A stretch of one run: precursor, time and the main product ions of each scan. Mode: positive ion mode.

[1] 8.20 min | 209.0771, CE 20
strong (>30%): 43.018 57.069 182.068
medium (5-30%): 44.050 45.033 55.052 56.942 60.155 90.004 107.163 121.075 124.045 128.146 163.109 164.038 165.062 166.077

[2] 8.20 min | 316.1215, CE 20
strong (>30%): 123.042 149.057
medium (5-30%): 41.039 55.053 67.054 68.996 84.045 107.048 116.057 122.067 123.078 124.045 130.075 131.048 133.063 141.069 144.056 147.078 150.062 159.077 161.057 165.050 187.073 188.077 205.077 262.090 279.098 297.105

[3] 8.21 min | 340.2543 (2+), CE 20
strong (>30%): 55.054 210.146 213.176 227.173 343.302
medium (5-30%): 41.038 58.064 65.040 69.069 74.095 81.071 87.092 100.111 128.073 129.071 139.109 155.611 163.641 164.650 183.155 209.163 213.677 226.189 276.722 277.226 326.278 344.305 453.356

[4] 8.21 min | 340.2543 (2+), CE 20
strong (>30%): 55.054 163.643 182.152 209.161 210.146 227.172 343.302
medium (5-30%): 55.062 56.057 81.068 83.085 85.064 100.110 111.042 141.113 164.144 173.056 211.150 213.176 213.676 218.166 219.162 227.675 326.277 342.225 344.305 453.339 453.357

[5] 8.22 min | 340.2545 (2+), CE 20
strong (>30%): 55.053 182.151 210.147 213.175 227.172 276.723 343.302
medium (5-30%): 41.038 57.069 100.111 110.058 111.043 140.068 141.115 163.642 168.137 199.176 204.661 209.162 213.677 226.189 227.676 326.277 344.302 435.328 452.351 453.338 453.355

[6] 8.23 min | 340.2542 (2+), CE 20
strong (>30%): 100.110 163.641 182.150 209.162 210.145 213.174 227.172 343.301
medium (5-30%): 55.053 110.059 111.043 128.067 141.113 154.121 165.086 183.153 199.178 211.147 213.675 226.187 227.672 276.723 309.212 326.275 344.302 452.352 453.337 453.352

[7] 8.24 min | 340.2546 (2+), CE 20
strong (>30%): 100.110 182.151 210.146 213.175 227.173 276.724 343.302
medium (5-30%): 55.053 100.074 111.042 140.067 163.642 183.154 199.176 209.162 211.150 213.676 218.164 218.661 226.188 227.676 277.224 308.230 326.276 331.248 344.306 452.352 453.344

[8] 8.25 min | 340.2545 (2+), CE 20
strong (>30%): 182.151 209.161 210.146 213.175 227.172 343.302
medium (5-30%): 55.053 100.110 110.059 111.041 128.068 140.069 141.112 154.120 163.641 183.154 199.178 211.149 213.677 226.189 227.676 276.723 277.225 326.276 344.304 452.354 453.336 453.357

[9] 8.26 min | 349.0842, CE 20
strong (>30%): 61.040
medium (5-30%): 41.038 44.020 55.018 55.055 59.048 69.069 95.085 97.027 103.053 131.048 131.084 135.113 153.134 155.143 157.017 169.096 172.139 191.085 199.016 199.093 211.108 230.038 278.197 285.226 302.134 331.185 333.193

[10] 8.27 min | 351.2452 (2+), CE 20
strong (>30%): 55.053 57.987 58.065 73.030 83.084 94.071 135.078 175.073 178.075 197.077 199.018 225.208 229.653 268.070 351.246 474.339 552.445 575.428
medium (5-30%): 69.034 70.064 122.026 128.058 130.048 151.073 163.082 173.132 202.129 303.167

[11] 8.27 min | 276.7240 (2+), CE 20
strong (>30%): 42.033 43.017 44.057 45.035 53.040 55.054 57.070 58.994 67.053 107.046 117.068 131.070 141.069 146.058 146.102 157.062 158.973 163.035 182.150 186.971 189.072 203.081 214.142 219.075 223.995 230.135 231.098 326.241

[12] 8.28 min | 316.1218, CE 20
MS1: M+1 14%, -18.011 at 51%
strong (>30%): 123.042 149.057
medium (5-30%): 53.037 81.068 103.054 107.047 117.066 121.062 124.045 128.060 133.064 144.056 145.063 150.061 157.063 159.079 161.057 175.071 187.073 199.147 297.109
weak (<5%): 43.017 55.019 95.048 115.051 132.054 162.063 269.115

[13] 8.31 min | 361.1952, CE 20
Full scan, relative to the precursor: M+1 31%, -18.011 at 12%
strong (>30%): 43.017 43.054 44.050 55.054 55.934 60.080 85.025 96.078 120.042 122.102 123.080 126.023 129.069 141.015 145.098 165.069 167.105 182.103 183.077 219.134 232.002 245.110 298.183 301.195 315.188 316.193 343.183 361.194

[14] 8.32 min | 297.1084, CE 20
strong (>30%): 55.053 123.042 149.057
medium (5-30%): 53.039 55.060 56.048 57.032 57.070 67.052 69.068 121.062 130.049 137.097 153.089 154.072 159.114 163.121 168.046 170.070 187.068 191.033 197.130 203.105 221.076 223.145 249.088 281.148 297.109

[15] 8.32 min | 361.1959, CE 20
strong (>30%): 44.058 45.033 53.038 55.018 55.934 67.055 70.064 79.053 85.026 121.062 131.084 143.082 147.117 149.970 154.072 158.108 167.104 181.156 184.098 196.113 201.125 221.131 223.113 238.121 241.153 247.998 279.170 361.197

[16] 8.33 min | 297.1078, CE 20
strong (>30%): 55.054 68.996 123.043 142.075 144.055 149.058
medium (5-30%): 45.032 46.068 53.039 56.048 60.081 72.080 79.054 85.027 103.053 121.063 122.066 124.074 131.046 132.056 138.091 141.080 156.092 175.071 187.071 269.222 279.170 279.208

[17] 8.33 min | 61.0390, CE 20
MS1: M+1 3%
strong (>30%): 47.912 51.889

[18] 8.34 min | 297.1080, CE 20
strong (>30%): 123.042 149.057 279.207
medium (5-30%): 53.038 57.033 57.068 67.053 68.996 69.070 83.084 84.040 103.050 105.067 125.095 128.060 135.042 143.083 145.100 165.074 184.095 187.068 206.064 243.081 245.074 254.084 261.087 271.157 279.099

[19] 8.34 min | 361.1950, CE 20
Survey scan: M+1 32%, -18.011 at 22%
strong (>30%): 55.054 57.034 61.028 67.053 97.064 131.086 171.116 239.141 297.180 298.182 361.197
medium (5-30%): 55.017 123.111 141.065 155.081 165.064 166.075 182.078 183.112 184.071 200.124 227.125 229.122 233.074 239.079 242.161 269.185 279.174

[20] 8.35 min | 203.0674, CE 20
strong (>30%): 55.016 56.945 57.033 57.070 115.053 127.050 129.078 130.064 160.050 160.084
medium (5-30%): 91.052 103.052 146.069 175.017

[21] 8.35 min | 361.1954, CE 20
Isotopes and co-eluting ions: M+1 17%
strong (>30%): 43.017 54.041 57.030 67.053 70.064 79.053 95.084 98.031 105.067 111.079 119.083 139.111 144.087 156.079 161.056 166.125 183.096 197.132 198.076 201.121 203.139 213.097 243.115 255.119 296.134 297.178 315.192 361.196

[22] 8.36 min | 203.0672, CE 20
strong (>30%): 43.018 58.065 79.052 95.042 115.053 116.056 118.942 129.064 131.046 160.046 171.040 187.070 203.065
medium (5-30%): 117.060 144.911

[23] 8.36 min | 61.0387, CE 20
strong (>30%): 44.990 45.377 47.218 51.727 52.681

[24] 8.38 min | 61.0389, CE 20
strong (>30%): 41.682 42.584 44.714 49.306 54.829

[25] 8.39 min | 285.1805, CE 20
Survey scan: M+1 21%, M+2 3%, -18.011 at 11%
strong (>30%): 41.040 53.037 55.053 67.052 83.048 95.046 97.083 115.055 128.059 131.084 141.066 147.080 168.091 169.096 241.192 257.186 285.178
medium (5-30%): 43.053 59.050 68.055 84.081 93.067 107.083 144.098 155.083 160.124 179.081 227.112

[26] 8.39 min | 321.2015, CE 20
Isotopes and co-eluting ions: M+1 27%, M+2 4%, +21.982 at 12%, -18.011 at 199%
strong (>30%): 46.066 56.942 105.067 108.080 109.099 117.065 125.020 131.083 134.102 137.103 147.116 148.064 155.081 157.037 165.088 199.145 199.182 201.137 213.061 229.191 234.949 257.185 258.109 258.189 285.179 303.132 304.115 307.140

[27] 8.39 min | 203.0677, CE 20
strong (>30%): 41.037 53.009 53.038 55.054 77.038 102.044 131.083 132.087 143.082 171.042 203.067
medium (5-30%): 53.107 66.456 79.053 92.520 111.001 117.066 131.050 133.101 142.036 144.091 146.071 160.049 188.043

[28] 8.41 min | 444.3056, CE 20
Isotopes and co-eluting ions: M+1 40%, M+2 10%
strong (>30%): 444.305
medium (5-30%): 43.052 46.065 55.054 61.039 93.068 125.120 135.042 137.057 151.076 154.078 165.126 173.132 181.118 201.052 221.121 235.144 269.184 271.055 273.934 337.067 356.246 370.276 400.331
weak (<5%): 121.037 159.078 173.093 270.127

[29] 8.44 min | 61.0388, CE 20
strong (>30%): 51.022
medium (5-30%): 40.655 50.605 54.808

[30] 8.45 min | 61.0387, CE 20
strong (>30%): 41.705 47.287 55.006

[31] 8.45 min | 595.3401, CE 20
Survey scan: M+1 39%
strong (>30%): 345.176 595.340
medium (5-30%): 135.133 166.083 180.099 225.046 225.135 285.155 285.183 305.176 343.156 344.166 346.178 470.259 471.259 593.323
weak (<5%): 123.053 149.864 153.089 233.074 287.142 290.173 325.168 325.200 343.133 419.203 470.297 472.274

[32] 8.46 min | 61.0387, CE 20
strong (>30%): 50.018

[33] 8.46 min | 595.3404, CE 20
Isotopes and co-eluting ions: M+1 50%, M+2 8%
strong (>30%): 345.176 346.179 595.339
medium (5-30%): 55.053 158.998 161.131 166.083 178.086 180.099 271.138 344.169 347.181 373.997 385.143 470.258 593.318
weak (<5%): 58.992 132.079 136.072 137.132 206.112 212.129 246.095 286.163 343.168 360.149 482.232 543.731

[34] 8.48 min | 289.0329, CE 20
strong (>30%): 43.018 44.048 46.064 53.038 57.032 60.080 77.005 85.028 123.042 131.047 149.057 198.624 229.013
medium (5-30%): 41.039 55.053 57.069 72.080 103.054 104.056 109.103 127.052 130.039 146.103 170.056 188.033 195.591 202.997 213.014

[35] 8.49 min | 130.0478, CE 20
strong (>30%): 50.015 51.022
medium (5-30%): 41.029 41.040 46.249 49.016 50.527 51.888 53.001 53.039 71.917 72.937 76.685 106.332 111.021

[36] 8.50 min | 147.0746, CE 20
strong (>30%): 41.038 56.052 130.071 131.048
medium (5-30%): 40.155 48.016 69.570 70.389 79.713 85.627 86.318 87.882 94.591 105.346 114.351 123.185

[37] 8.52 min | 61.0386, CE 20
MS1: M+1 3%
strong (>30%): 43.991
medium (5-30%): 47.729 55.567 55.643

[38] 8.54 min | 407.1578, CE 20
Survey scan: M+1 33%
strong (>30%): 41.038 43.017 57.069 61.039 83.085 105.070 107.084 115.053 121.014 135.114 154.129 155.015 167.013 175.018 184.071 193.018 195.133 199.018 202.005 203.031 217.029 218.001 233.024 233.149 235.042 265.139 276.065 322.069

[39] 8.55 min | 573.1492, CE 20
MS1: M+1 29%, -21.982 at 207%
strong (>30%): 397.121 573.149
medium (5-30%): 45.042 61.038 121.062 151.107 161.054 166.030 170.059 171.114 173.056 199.018 217.115 218.138 246.076 256.112 259.109 271.201 275.092 297.215 335.214 335.253 344.194 370.166 397.176 398.122 471.151 482.222

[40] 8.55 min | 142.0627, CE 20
strong (>30%): 51.022 115.053
medium (5-30%): 40.353 41.038 42.033 50.014 52.030 53.038 56.942 63.022 65.037 89.037 113.035 114.032 114.043 116.055 142.061
weak (<5%): 90.044 115.827

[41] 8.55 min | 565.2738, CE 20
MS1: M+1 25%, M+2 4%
strong (>30%): 293.143 389.245 565.276
medium (5-30%): 115.051 123.048 168.137 170.060 171.062 173.126 185.091 189.089 204.083 228.089 242.043 267.074 294.148 301.101 317.138 335.081 372.103 373.235 390.229 390.249
weak (<5%): 213.121 270.151 297.048 391.113 391.257

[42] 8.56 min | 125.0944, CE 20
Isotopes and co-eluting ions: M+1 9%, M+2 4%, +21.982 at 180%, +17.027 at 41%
strong (>30%): 50.014 59.047
medium (5-30%): 92.052

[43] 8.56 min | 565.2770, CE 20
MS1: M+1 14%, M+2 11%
strong (>30%): 389.246 565.275
medium (5-30%): 93.067 122.024 143.078 152.027 159.075 170.055 178.089 195.115 203.068 217.033 245.092 267.069 268.076 269.086 271.163 283.032 290.071 293.145 313.211 331.185 338.053 338.209 364.145 389.154 390.246 507.222

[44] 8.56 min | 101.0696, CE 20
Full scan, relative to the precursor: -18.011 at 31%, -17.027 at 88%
strong (>30%): 51.022 57.934 77.038
medium (5-30%): 50.050 83.067

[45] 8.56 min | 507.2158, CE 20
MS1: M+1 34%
strong (>30%): 73.027 123.042 133.100 138.066 144.091 147.040 159.025 164.032 173.131 260.167 295.165 313.172 313.210 315.119 316.185 331.223 507.214
medium (5-30%): 43.019 71.015 113.020 120.046 121.100 170.057 182.016 195.077 255.110 265.117 468.512

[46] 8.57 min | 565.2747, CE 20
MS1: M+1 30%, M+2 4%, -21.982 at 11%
strong (>30%): 293.144 389.246 565.275
medium (5-30%): 169.113 170.057 192.962 197.105 199.020 219.100 232.122 267.070 274.215 294.146 321.128 389.114 390.251 391.251
weak (<5%): 111.087 133.100 134.059 165.067 240.072 248.094 301.004 331.228 370.228 422.149 445.231

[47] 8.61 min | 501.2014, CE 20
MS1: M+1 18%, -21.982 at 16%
strong (>30%): 61.039 151.073 265.139
medium (5-30%): 44.013 89.058 117.058 119.087 150.062 152.076 158.988 159.079 161.095 202.077 214.098 221.086 226.061 234.088 235.118 247.129 261.106 266.147 280.117 289.141 290.201 299.192 323.180 325.192 330.141

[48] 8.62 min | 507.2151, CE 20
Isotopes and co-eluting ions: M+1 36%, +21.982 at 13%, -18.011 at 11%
strong (>30%): 45.035 119.047 121.064 131.048 135.116 141.018 144.077 147.042 147.116 157.098 161.059 169.098 175.108 182.056 253.190 267.176 271.200 295.166 313.104 313.174 314.229 325.138 330.125 330.176 331.074 332.186 393.204 448.229

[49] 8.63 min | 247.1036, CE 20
strong (>30%): 130.063
medium (5-30%): 43.054 53.038 55.017 61.039 76.039 103.052 116.059 120.079 151.074 152.077 171.061 172.073 174.125
weak (<5%): 56.049 56.964 71.085 77.040 81.070 91.053 128.048 131.083 165.051 188.081 202.124 203.102 218.082 229.121

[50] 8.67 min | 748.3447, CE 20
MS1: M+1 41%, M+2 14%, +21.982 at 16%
strong (>30%): 131.047 206.079
medium (5-30%): 103.052 132.050 207.082
weak (<5%): 53.039 133.056 144.106 168.100 186.071 193.031 204.083 207.103 209.114 221.079 223.091 245.090 253.192 277.190 306.125 320.127 331.217 383.079 393.058 413.231 430.237 469.287 656.219

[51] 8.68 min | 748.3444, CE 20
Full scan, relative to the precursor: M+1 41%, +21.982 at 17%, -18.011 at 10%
strong (>30%): 131.047 206.078
medium (5-30%): 103.051 132.051 207.083
weak (<5%): 97.028 104.056 133.055 141.016 170.056 180.100 183.115 188.065 188.148 205.140 222.082 256.100 297.219 304.160 312.065 320.127 338.091 349.230 367.147 367.244 447.231 543.147 567.487

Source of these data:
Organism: Homo sapiens
MS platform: Bruker TIMS tof MS
Extract: FASP filtrate
Material: urine
Run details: chromatography: Reversed phase; Bruker Intensity Solo 1.8 C18-2 (2.1 × 100 mm 1.8 μm 90 Å); factor: Metabolite peak Area; sample source: Urine
Project: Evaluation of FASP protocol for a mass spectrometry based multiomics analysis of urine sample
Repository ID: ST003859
